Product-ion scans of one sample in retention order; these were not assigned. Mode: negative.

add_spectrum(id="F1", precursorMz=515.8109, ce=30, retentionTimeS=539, peak_list=[
    (479.893,20),
    (479.774,82),
    (458.752,80),
    (457.792,100),
    (434.900,58),
    (376.957,91),
    (141.017,15),
    (128.032,21),
    (59.015,22)
])

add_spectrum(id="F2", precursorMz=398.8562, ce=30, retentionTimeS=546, peak_list=[
    (380.814,36),
    (362.862,51),
    (354.885,44),
    (336.910,80),
    (318.856,100),
    (316.886,50),
    (302.845,39),
    (298.849,32),
    (78.960,33),
    (59.013,65)
])

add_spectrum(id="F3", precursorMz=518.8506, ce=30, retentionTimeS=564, peak_list=[
    (500.815,11),
    (500.762,11),
    (482.818,26),
    (456.811,13),
    (439.802,6),
    (420.813,11),
    (420.793,16),
    (404.802,7),
    (267.148,25),
    (265.150,100)
])

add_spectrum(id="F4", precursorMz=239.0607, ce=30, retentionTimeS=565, peak_list=[
    (223.027,35),
    (178.958,11),
    (176.941,7),
    (160.959,53),
    (158.925,100),
    (118.948,7),
    (116.969,7),
    (78.959,38),
    (74.987,6),
    (61.989,12)
])

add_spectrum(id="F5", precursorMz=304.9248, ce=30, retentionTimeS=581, peak_list=[
    (286.953,5),
    (286.915,100),
    (271.889,6),
    (244.962,5),
    (226.954,61),
    (222.915,3),
    (208.946,5),
    (182.921,7),
    (118.943,3),
    (100.973,8)
])

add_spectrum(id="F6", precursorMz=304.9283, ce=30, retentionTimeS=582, peak_list=[
    (286.921,100),
    (268.905,7),
    (227.261,6),
    (226.970,6),
    (226.950,33),
    (226.277,9),
    (223.749,6),
    (222.944,10),
    (222.922,6),
    (100.974,8)
])

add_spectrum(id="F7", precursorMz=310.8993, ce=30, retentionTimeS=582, peak_list=[
    (292.893,4),
    (274.880,100),
    (232.926,10)
])

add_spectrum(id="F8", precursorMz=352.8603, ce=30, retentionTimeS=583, peak_list=[
    (334.843,86),
    (316.905,28),
    (316.880,84),
    (252.920,100),
    (238.875,24),
    (61.989,37),
    (59.014,72)
])

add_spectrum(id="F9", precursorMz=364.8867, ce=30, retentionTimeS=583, peak_list=[
    (346.895,14),
    (292.901,6),
    (292.885,47),
    (282.866,17),
    (274.879,100),
    (240.894,4),
    (238.985,12),
    (191.059,3),
    (129.023,23),
    (59.016,14)
])

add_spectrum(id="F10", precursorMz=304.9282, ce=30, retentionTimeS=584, peak_list=[
    (286.916,100),
    (284.888,4),
    (244.968,6),
    (242.083,4),
    (226.951,44),
    (116.921,3)
])

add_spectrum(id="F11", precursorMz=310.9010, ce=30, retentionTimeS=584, peak_list=[
    (274.882,100),
    (232.925,4)
])

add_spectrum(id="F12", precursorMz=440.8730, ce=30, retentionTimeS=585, peak_list=[
    (422.859,42),
    (404.887,10),
    (360.879,6),
    (342.870,12),
    (340.874,24),
    (274.868,5),
    (267.162,7),
    (267.142,54),
    (266.149,40),
    (265.146,100)
])

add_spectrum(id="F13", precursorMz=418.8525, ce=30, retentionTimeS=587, peak_list=[
    (400.878,68),
    (382.908,53),
    (382.848,73),
    (382.827,30),
    (358.888,26),
    (358.865,32),
    (340.875,78),
    (318.893,100),
    (294.900,29),
    (274.879,45)
])

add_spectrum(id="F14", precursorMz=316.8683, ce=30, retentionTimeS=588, peak_list=[
    (314.907,27),
    (298.924,32),
    (298.896,37),
    (298.869,47),
    (280.907,36),
    (280.855,49),
    (238.947,24),
    (236.872,38),
    (194.907,100),
    (116.927,80)
])

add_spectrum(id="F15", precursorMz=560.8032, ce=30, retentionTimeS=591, peak_list=[
    (542.783,7),
    (524.810,14),
    (524.775,9),
    (506.814,10),
    (471.991,4),
    (471.954,100),
    (337.910,94),
    (265.145,11),
    (248.985,14),
    (248.973,13)
])

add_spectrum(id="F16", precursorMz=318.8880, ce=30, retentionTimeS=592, peak_list=[
    (282.955,100),
    (274.880,28),
    (238.897,52),
    (145.094,61),
    (145.061,61),
    (43.001,17)
])

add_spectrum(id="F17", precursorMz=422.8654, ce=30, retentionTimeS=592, peak_list=[
    (386.931,100),
    (59.015,65),
    (42.998,56)
])

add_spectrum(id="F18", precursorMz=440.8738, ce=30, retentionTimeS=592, peak_list=[
    (422.865,100),
    (404.891,5),
    (404.826,5),
    (340.874,16),
    (267.149,17),
    (267.131,4),
    (266.145,6),
    (265.152,48),
    (78.960,2)
])

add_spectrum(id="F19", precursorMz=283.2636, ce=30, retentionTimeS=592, peak_list=[
    (248.986,100),
    (248.963,17),
    (96.967,36),
    (85.034,44),
    (61.988,8),
    (59.013,16)
])

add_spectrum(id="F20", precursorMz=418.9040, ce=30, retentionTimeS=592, peak_list=[
    (400.831,26),
    (382.899,33),
    (382.845,100),
    (358.880,16),
    (358.845,16),
    (340.859,47),
    (338.841,16),
    (319.884,30),
    (318.889,95),
    (316.880,30)
])

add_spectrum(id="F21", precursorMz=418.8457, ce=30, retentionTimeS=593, peak_list=[
    (400.838,39),
    (382.920,27),
    (382.856,50),
    (358.880,45),
    (340.924,27),
    (340.874,94),
    (336.899,32),
    (319.890,49),
    (318.889,100),
    (274.884,34)
])

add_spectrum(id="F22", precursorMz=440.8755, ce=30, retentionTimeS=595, peak_list=[
    (422.864,100),
    (404.891,9),
    (404.838,11),
    (378.899,7),
    (378.867,6),
    (340.872,16),
    (274.883,8),
    (267.147,33),
    (266.158,6),
    (265.146,73)
])

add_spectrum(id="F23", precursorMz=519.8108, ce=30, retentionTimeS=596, peak_list=[
    (501.845,17),
    (501.796,33),
    (483.835,100),
    (483.817,69),
    (465.850,28),
    (465.826,48),
    (465.791,12),
    (419.824,19),
    (268.148,12),
    (265.145,15)
])

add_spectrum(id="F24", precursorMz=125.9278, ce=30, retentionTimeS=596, peak_list=[
    (42.000,100)
])

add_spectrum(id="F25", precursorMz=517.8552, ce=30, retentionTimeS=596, peak_list=[
    (481.846,54),
    (481.824,100),
    (481.791,79),
    (456.817,28),
    (437.781,7),
    (266.143,50),
    (265.147,82),
    (42.999,3),
    (42.005,2)
])

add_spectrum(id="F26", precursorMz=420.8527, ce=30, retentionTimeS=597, peak_list=[
    (402.852,39),
    (402.830,30),
    (384.927,23),
    (384.883,100),
    (384.827,86),
    (338.885,28),
    (336.854,59),
    (320.897,28),
    (305.811,40),
    (274.880,26)
])

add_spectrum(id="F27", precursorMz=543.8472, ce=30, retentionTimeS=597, peak_list=[
    (525.835,55),
    (525.810,37),
    (507.841,35),
    (507.808,35),
    (489.812,52),
    (440.831,68),
    (422.854,100),
    (412.820,44),
    (266.146,35),
    (248.975,38)
])

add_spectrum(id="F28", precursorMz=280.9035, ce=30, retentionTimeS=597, peak_list=[
    (200.964,30),
    (61.990,100)
])

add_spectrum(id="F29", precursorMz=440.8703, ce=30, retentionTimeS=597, peak_list=[
    (422.867,100),
    (422.841,10),
    (404.895,20),
    (404.845,23),
    (404.823,11),
    (396.863,14),
    (340.869,26),
    (274.879,12),
    (267.149,65),
    (265.150,79)
])

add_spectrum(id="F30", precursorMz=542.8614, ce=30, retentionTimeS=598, peak_list=[
    (524.853,52),
    (524.828,10),
    (524.793,10),
    (506.816,100),
    (488.818,30),
    (480.840,15),
    (480.804,35),
    (380.850,22),
    (265.155,22),
    (265.140,4)
])

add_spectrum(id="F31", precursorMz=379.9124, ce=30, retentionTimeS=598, peak_list=[
    (361.933,30),
    (361.895,27),
    (361.884,32),
    (343.866,38),
    (318.888,100),
    (317.890,82),
    (279.902,11),
    (61.988,10),
    (42.999,18),
    (42.002,6)
])

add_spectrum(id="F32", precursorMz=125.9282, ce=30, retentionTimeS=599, peak_list=[
    (63.995,6),
    (42.000,100)
])

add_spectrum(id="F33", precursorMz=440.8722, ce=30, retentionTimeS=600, peak_list=[
    (422.862,100),
    (404.854,8),
    (396.869,4),
    (378.855,10),
    (374.841,5),
    (340.860,6),
    (274.878,3),
    (267.141,29),
    (266.145,5),
    (265.145,56)
])

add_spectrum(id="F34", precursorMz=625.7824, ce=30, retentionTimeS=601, peak_list=[
    (607.781,91),
    (589.883,58),
    (589.847,89),
    (589.813,100),
    (589.784,68),
    (571.820,52),
    (525.814,40),
    (522.787,40),
    (478.809,57),
    (61.991,32)
])

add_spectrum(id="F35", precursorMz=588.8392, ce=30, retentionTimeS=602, peak_list=[
    (570.844,65),
    (570.791,8),
    (552.839,100),
    (552.816,16),
    (552.786,24),
    (508.907,15),
    (467.868,33),
    (61.989,5)
])

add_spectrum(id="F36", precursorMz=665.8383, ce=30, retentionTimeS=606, peak_list=[
    (647.771,7),
    (647.736,5),
    (629.813,100),
    (629.771,12),
    (611.859,9),
    (611.800,17),
    (611.762,6),
    (602.806,6),
    (585.805,9),
    (516.800,5)
])

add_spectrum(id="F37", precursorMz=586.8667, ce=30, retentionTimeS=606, peak_list=[
    (568.837,35),
    (568.802,13),
    (550.888,7),
    (550.866,27),
    (550.816,100),
    (541.852,9),
    (532.814,7),
    (524.890,12),
    (506.823,7),
    (465.876,47)
])

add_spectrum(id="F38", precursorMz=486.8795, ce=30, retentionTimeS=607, peak_list=[
    (468.909,6),
    (468.875,100),
    (450.886,5),
    (450.844,24),
    (424.861,21),
    (410.923,7),
    (406.899,7),
    (383.873,9),
    (265.144,15),
    (59.016,5)
])

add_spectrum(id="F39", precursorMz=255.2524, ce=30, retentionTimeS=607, peak_list=[
    (237.217,39),
    (236.900,40),
    (218.886,100),
    (198.953,36),
    (136.931,13),
    (80.918,48),
    (78.920,13),
    (61.989,20),
    (59.015,14),
    (42.001,18)
])

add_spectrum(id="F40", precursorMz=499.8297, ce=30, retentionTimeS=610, peak_list=[
    (481.825,67),
    (463.892,30),
    (463.870,53),
    (463.811,54),
    (445.847,72),
    (443.854,29),
    (423.865,100),
    (405.945,51),
    (396.862,96),
    (325.187,30)
])

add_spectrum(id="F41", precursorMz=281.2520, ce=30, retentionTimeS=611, peak_list=[
    (262.908,75),
    (214.920,23),
    (200.909,16),
    (185.150,47),
    (177.892,31),
    (151.080,21),
    (124.039,13),
    (96.961,17),
    (61.989,100),
    (59.014,55)
])

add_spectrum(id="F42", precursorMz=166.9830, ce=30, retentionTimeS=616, peak_list=[
    (148.977,77),
    (148.968,19),
    (120.950,26),
    (120.940,100),
    (76.970,28),
    (59.017,12)
])

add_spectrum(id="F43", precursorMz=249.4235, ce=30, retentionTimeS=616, peak_list=[
    (248.980,100)
])

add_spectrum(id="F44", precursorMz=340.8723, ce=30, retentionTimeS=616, peak_list=[
    (304.939,28),
    (280.905,7),
    (248.975,32),
    (61.989,100),
    (59.014,22)
])

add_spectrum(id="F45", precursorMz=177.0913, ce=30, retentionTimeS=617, peak_list=[
    (159.887,59),
    (73.032,100)
])

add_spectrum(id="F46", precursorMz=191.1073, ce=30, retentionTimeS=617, peak_list=[
    (59.017,100)
])

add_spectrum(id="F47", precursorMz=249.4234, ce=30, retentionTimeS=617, peak_list=[
    (248.980,100),
    (248.199,1)
])

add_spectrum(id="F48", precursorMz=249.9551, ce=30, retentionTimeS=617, peak_list=[
    (250.145,19),
    (249.979,100)
])

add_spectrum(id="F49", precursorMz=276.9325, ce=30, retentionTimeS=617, peak_list=[
    (258.953,3),
    (258.922,100),
    (258.879,3),
    (240.909,26),
    (214.918,11),
    (43.001,3)
])

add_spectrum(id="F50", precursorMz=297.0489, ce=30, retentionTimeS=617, peak_list=[
    (119.017,100)
])

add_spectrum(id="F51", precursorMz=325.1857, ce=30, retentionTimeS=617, peak_list=[
    (59.016,100)
])

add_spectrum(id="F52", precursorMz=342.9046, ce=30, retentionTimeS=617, peak_list=[
    (257.927,100),
    (239.913,43),
    (59.014,43)
])

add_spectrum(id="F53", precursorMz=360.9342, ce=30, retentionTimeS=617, peak_list=[
    (302.932,60),
    (257.933,37),
    (61.991,100),
    (59.015,18)
])

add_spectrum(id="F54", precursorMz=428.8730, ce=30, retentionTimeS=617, peak_list=[
    (258.921,100)
])

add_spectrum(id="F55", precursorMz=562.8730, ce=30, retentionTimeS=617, peak_list=[
    (544.821,100),
    (526.845,64),
    (526.814,15),
    (526.789,38),
    (482.821,22),
    (471.965,50),
    (339.922,30),
    (339.893,18),
    (265.142,21),
    (248.978,16)
])

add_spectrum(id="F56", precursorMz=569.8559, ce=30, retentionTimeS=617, peak_list=[
    (466.912,15),
    (466.869,100)
])

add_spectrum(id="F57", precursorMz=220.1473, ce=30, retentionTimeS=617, peak_list=[
    (220.146,64),
    (205.123,100),
    (176.035,4),
    (149.069,15),
    (149.058,25),
    (148.054,36),
    (121.065,3)
])

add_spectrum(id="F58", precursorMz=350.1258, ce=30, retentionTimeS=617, peak_list=[
    (265.147,100),
    (96.959,8),
    (61.991,2)
])

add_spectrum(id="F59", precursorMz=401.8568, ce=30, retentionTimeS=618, peak_list=[
    (383.934,9),
    (383.886,100),
    (298.896,8),
    (284.266,22),
    (282.951,30),
    (282.904,15),
    (146.968,11),
    (116.927,10),
    (61.988,10),
    (59.013,10)
])

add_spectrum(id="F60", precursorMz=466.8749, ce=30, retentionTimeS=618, peak_list=[
    (448.852,44),
    (430.927,58),
    (430.898,58),
    (363.884,100),
    (319.899,38)
])

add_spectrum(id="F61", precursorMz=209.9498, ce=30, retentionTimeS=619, peak_list=[
    (165.910,8),
    (164.897,4),
    (114.937,5),
    (80.964,3),
    (79.960,17),
    (78.961,6),
    (61.989,100),
    (59.014,10),
    (41.999,8)
])

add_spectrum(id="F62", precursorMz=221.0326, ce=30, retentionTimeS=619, peak_list=[
    (206.135,25),
    (206.122,37),
    (178.982,100),
    (178.132,38),
    (154.947,57),
    (134.039,27),
    (85.029,32),
    (79.962,21),
    (61.988,63),
    (59.014,55)
])

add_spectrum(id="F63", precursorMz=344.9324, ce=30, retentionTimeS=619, peak_list=[
    (282.954,78),
    (282.928,39),
    (278.943,26),
    (259.921,100),
    (59.016,39),
    (43.003,15)
])

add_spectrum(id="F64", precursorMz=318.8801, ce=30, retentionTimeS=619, peak_list=[
    (282.959,100),
    (260.916,40),
    (258.923,53),
    (257.936,21),
    (233.934,15),
    (162.036,17),
    (118.929,25),
    (116.931,27),
    (116.924,16),
    (43.001,32)
])

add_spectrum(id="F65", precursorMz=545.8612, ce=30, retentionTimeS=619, peak_list=[
    (527.912,16),
    (527.841,86),
    (509.830,31),
    (465.871,24),
    (442.885,14),
    (442.849,14),
    (424.855,100),
    (413.835,23),
    (146.965,31),
    (61.989,18)
])

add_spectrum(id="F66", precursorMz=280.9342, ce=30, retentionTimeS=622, peak_list=[
    (262.996,43),
    (222.995,100),
    (214.912,79),
    (61.992,21),
    (61.987,95),
    (41.998,35)
])

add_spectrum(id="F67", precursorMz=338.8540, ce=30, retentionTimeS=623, peak_list=[
    (320.912,10),
    (320.898,15),
    (320.881,47),
    (276.883,64),
    (258.873,40),
    (61.988,100),
    (59.014,17)
])

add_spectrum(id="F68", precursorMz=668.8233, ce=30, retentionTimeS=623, peak_list=[
    (650.832,79),
    (650.793,23),
    (632.823,100),
    (632.785,56),
    (614.872,11),
    (606.780,11),
    (547.818,31)
])

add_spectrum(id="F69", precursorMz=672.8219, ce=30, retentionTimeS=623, peak_list=[
    (610.757,22),
    (569.883,74),
    (569.847,100),
    (551.874,52),
    (525.816,51),
    (466.903,19),
    (466.875,48)
])

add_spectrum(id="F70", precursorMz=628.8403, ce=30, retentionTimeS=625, peak_list=[
    (610.821,24),
    (592.883,73),
    (592.820,100),
    (592.781,42),
    (574.816,30),
    (550.835,29),
    (525.838,83),
    (525.812,30),
    (491.817,33),
    (481.847,27)
])

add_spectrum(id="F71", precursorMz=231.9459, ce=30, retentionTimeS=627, peak_list=[
    (152.035,3),
    (61.989,100)
])

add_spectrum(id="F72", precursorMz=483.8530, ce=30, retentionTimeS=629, peak_list=[
    (465.877,100),
    (447.878,21),
    (447.835,5),
    (421.853,4),
    (403.864,11),
    (398.871,5),
    (362.903,7),
    (362.852,6),
    (352.856,5),
    (318.890,8)
])

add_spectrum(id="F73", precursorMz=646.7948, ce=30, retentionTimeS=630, peak_list=[
    (628.826,49),
    (628.798,97),
    (610.909,36),
    (610.785,48),
    (610.763,36),
    (543.842,34),
    (527.821,67),
    (525.853,50),
    (525.835,100),
    (497.803,86)
])

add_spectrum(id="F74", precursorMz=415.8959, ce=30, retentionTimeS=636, peak_list=[
    (397.854,15),
    (397.823,8),
    (343.891,9),
    (339.873,15),
    (336.841,9),
    (296.878,7),
    (280.902,17),
    (242.859,7),
    (119.948,100),
    (61.988,24)
])

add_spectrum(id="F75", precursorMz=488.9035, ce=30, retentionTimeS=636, peak_list=[
    (470.875,49),
    (452.853,100),
    (407.917,34),
    (403.946,54),
    (385.936,74),
    (385.878,86),
    (318.883,39),
    (146.963,43),
    (60.994,39),
    (59.013,70)
])

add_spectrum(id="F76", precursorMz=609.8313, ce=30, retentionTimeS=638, peak_list=[
    (591.835,100),
    (573.832,98),
    (446.889,17),
    (421.859,17),
    (146.964,70)
])

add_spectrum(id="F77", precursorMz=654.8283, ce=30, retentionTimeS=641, peak_list=[
    (569.852,100),
    (551.863,39),
    (551.831,20),
    (466.895,9),
    (466.857,100),
    (146.962,41),
    (61.985,16)
])

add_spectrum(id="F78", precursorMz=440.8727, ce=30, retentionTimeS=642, peak_list=[
    (422.862,100),
    (404.914,5),
    (396.876,3),
    (386.932,6),
    (386.827,4),
    (384.872,3),
    (378.857,15),
    (362.895,4),
    (360.891,3),
    (334.897,11)
])

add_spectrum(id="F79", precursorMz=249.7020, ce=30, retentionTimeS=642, peak_list=[
    (250.001,13),
    (249.980,100)
])

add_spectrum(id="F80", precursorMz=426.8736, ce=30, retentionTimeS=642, peak_list=[
    (390.882,100),
    (276.880,84),
    (61.987,30),
    (59.012,58)
])

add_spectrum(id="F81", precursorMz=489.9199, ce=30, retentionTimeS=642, peak_list=[
    (386.935,100),
    (386.875,67),
    (61.990,53)
])

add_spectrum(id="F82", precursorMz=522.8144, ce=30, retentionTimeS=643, peak_list=[
    (504.814,24),
    (361.900,100),
    (146.959,38)
])

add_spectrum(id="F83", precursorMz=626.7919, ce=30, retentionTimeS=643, peak_list=[
    (572.827,41),
    (546.790,100),
    (523.817,65),
    (505.812,51)
])

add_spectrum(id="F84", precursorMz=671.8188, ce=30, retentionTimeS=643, peak_list=[
    (653.777,61),
    (635.885,100),
    (465.886,17),
    (465.861,34)
])

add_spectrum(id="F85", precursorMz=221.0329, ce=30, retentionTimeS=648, peak_list=[
    (206.138,58),
    (178.983,100),
    (154.947,54),
    (150.068,23),
    (149.069,23),
    (135.979,15),
    (80.966,45),
    (61.989,47),
    (59.018,14),
    (59.012,19)
])

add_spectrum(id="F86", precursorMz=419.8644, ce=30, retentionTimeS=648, peak_list=[
    (383.855,24),
    (383.838,24),
    (357.851,71),
    (258.921,100),
    (146.963,60),
    (119.945,82),
    (116.934,13),
    (116.925,94),
    (61.995,29)
])

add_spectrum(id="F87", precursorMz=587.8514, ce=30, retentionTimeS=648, peak_list=[
    (569.850,20),
    (551.830,10),
    (525.833,39),
    (468.867,18),
    (466.886,27),
    (466.862,100)
])

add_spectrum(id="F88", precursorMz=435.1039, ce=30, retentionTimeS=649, peak_list=[
    (362.886,17),
    (318.891,43),
    (265.147,100),
    (229.058,29),
    (225.747,29),
    (223.980,13),
    (223.817,13),
    (146.961,14),
    (61.989,26),
    (59.013,19)
])

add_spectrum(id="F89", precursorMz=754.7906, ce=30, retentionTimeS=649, peak_list=[
    (718.733,100),
    (651.799,76),
    (651.755,95),
    (593.802,73),
    (146.967,54)
])

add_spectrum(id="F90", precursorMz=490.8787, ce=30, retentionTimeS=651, peak_list=[
    (405.926,21),
    (398.822,21),
    (387.924,55),
    (387.895,39),
    (366.854,24),
    (320.867,29),
    (302.929,27),
    (146.965,15),
    (60.992,100),
    (59.014,22)
])

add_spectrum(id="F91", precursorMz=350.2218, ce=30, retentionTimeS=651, peak_list=[
    (350.223,30),
    (266.149,6),
    (265.147,100),
    (249.970,3),
    (146.966,6),
    (96.962,7),
    (61.988,10)
])

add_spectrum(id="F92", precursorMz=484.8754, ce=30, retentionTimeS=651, peak_list=[
    (466.868,100),
    (448.871,18),
    (448.853,7),
    (422.859,7),
    (381.876,31),
    (352.857,9),
    (342.843,3),
    (280.907,8),
    (146.967,8),
    (146.962,4)
])

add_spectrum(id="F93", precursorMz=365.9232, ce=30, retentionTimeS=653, peak_list=[
    (265.147,100),
    (195.901,18),
    (146.969,17),
    (146.961,11),
    (135.945,7),
    (126.058,11),
    (124.043,11),
    (96.959,12),
    (84.047,6),
    (61.990,35)
])

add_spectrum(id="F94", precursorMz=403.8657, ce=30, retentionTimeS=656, peak_list=[
    (385.930,83),
    (318.888,100),
    (265.146,9),
    (223.034,33),
    (148.970,7),
    (146.965,10),
    (116.928,6),
    (61.990,37),
    (59.016,41)
])

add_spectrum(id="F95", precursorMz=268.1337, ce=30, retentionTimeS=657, peak_list=[
    (126.055,27),
    (98.959,72),
    (84.049,33),
    (78.961,32),
    (61.990,100),
    (58.027,37),
    (42.000,51)
])

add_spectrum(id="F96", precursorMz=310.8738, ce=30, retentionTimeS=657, peak_list=[
    (274.881,100),
    (188.936,80),
    (153.019,20),
    (66.006,3),
    (61.990,13),
    (59.013,14)
])

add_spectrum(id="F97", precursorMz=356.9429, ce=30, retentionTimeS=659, peak_list=[
    (302.928,4),
    (294.910,5),
    (280.899,3),
    (257.922,40),
    (239.917,4),
    (232.923,4),
    (188.939,6),
    (116.926,3),
    (61.989,100),
    (59.014,14)
])

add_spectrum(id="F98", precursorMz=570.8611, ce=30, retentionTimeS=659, peak_list=[
    (552.856,8),
    (552.811,15),
    (467.872,100),
    (423.854,15),
    (229.290,11),
    (229.119,6),
    (226.876,5),
    (226.154,6),
    (225.107,13),
    (146.965,11)
])

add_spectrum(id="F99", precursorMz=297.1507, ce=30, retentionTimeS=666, peak_list=[
    (297.152,100),
    (281.001,25),
    (264.981,40),
    (260.937,12),
    (212.008,19),
    (183.009,23),
    (177.893,10),
    (149.009,14),
    (61.989,12),
    (59.014,15)
])

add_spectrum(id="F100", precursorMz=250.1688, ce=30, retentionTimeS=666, peak_list=[
    (235.117,100),
    (226.281,40),
    (220.147,35),
    (105.989,31),
    (60.000,46)
])

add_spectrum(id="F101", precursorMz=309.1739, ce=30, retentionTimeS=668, peak_list=[
    (119.017,38),
    (96.960,100),
    (61.989,14),
    (59.017,20)
])

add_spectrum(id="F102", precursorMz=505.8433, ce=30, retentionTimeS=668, peak_list=[
    (424.831,100),
    (402.837,18),
    (384.839,76),
    (327.796,81),
    (142.919,21),
    (116.935,19)
])

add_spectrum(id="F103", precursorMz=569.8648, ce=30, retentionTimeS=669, peak_list=[
    (466.876,100),
    (466.854,19),
    (146.970,30)
])

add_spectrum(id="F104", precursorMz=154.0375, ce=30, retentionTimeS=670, peak_list=[
    (127.025,11),
    (124.012,8),
    (116.935,23),
    (95.979,19),
    (85.003,100),
    (68.014,11),
    (66.012,21),
    (57.978,17),
    (42.000,20),
    (41.015,33)
])

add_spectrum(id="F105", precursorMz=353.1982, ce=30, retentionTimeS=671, peak_list=[
    (353.201,100),
    (268.150,17),
    (255.227,17),
    (220.865,9),
    (206.910,12),
    (188.952,9),
    (188.936,16),
    (96.961,10),
    (61.989,14),
    (59.015,48)
])

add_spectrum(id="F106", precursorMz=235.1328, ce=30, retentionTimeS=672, peak_list=[
    (220.145,100),
    (216.922,36),
    (216.911,61),
    (207.129,53),
    (198.897,24),
    (163.994,43),
    (135.043,20),
    (61.992,13)
])

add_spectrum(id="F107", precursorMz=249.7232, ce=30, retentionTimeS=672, peak_list=[
    (61.989,100)
])

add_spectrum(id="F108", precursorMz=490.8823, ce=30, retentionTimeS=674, peak_list=[
    (392.846,16),
    (387.926,12),
    (387.897,41),
    (384.868,20),
    (320.869,37),
    (274.885,14),
    (146.962,15),
    (116.928,15),
    (60.993,100),
    (59.014,21)
])

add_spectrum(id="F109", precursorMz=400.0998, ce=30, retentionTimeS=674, peak_list=[
    (363.851,31),
    (298.881,57),
    (271.992,82),
    (146.968,100),
    (114.937,35),
    (61.991,91),
    (59.013,38)
])

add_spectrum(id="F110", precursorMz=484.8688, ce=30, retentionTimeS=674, peak_list=[
    (466.884,100),
    (466.858,35),
    (448.816,23),
    (422.863,34),
    (400.874,76),
    (352.854,5),
    (248.974,6),
    (61.988,17)
])

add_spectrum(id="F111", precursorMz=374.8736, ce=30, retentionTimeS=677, peak_list=[
    (357.007,30),
    (248.980,17),
    (248.969,16),
    (146.963,100),
    (119.947,16),
    (116.928,23),
    (114.936,11),
    (61.988,66),
    (60.993,20),
    (59.015,78)
])

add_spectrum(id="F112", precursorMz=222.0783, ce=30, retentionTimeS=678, peak_list=[
    (222.078,86),
    (207.129,72),
    (190.044,57),
    (179.980,30),
    (161.065,21),
    (159.888,31),
    (133.069,13),
    (66.001,22),
    (61.990,100),
    (59.012,34)
])

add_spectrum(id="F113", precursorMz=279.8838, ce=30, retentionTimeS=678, peak_list=[
    (194.903,26),
    (176.896,40),
    (135.971,6),
    (61.988,100)
])

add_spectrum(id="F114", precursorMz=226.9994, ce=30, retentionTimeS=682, peak_list=[
    (208.938,31),
    (199.133,60),
    (183.142,29),
    (183.136,62),
    (183.000,100),
    (61.990,37),
    (59.014,52),
    (59.010,8)
])

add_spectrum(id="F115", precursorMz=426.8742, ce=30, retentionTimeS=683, peak_list=[
    (408.927,100),
    (142.928,35),
    (61.990,27)
])

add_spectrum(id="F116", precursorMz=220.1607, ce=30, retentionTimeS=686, peak_list=[
    (205.123,100),
    (149.061,21),
    (148.053,37)
])

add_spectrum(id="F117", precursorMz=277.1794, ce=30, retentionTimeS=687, peak_list=[
    (277.180,30),
    (258.923,100),
    (240.910,31),
    (233.152,7),
    (215.146,5),
    (214.914,18),
    (204.153,11),
    (176.935,6),
    (61.988,4),
    (59.017,3)
])

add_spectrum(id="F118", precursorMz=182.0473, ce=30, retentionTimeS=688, peak_list=[
    (149.100,26),
    (138.018,17),
    (122.035,20),
    (109.030,11),
    (96.961,100),
    (81.954,66),
    (79.958,18),
    (65.998,11),
    (61.989,22),
    (41.999,42)
])

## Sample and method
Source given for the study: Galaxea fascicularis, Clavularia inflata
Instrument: ABI Sciex 6600 TripleTOF
Study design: Two symbiotic corals, the stony coral Galaxea fascicularis and the soft coral Clavularia inflata, were exposed to acute heat stress (33 °C for 72 h) or kept at 27 °C. Whole holobiont metabolomes were compared to identify lineage-specific thermal responses.
Treatment: control (27 °C)
Time: 72 h
Method: HILIC, negative mode
Material: whole coral holobiont
Dataset: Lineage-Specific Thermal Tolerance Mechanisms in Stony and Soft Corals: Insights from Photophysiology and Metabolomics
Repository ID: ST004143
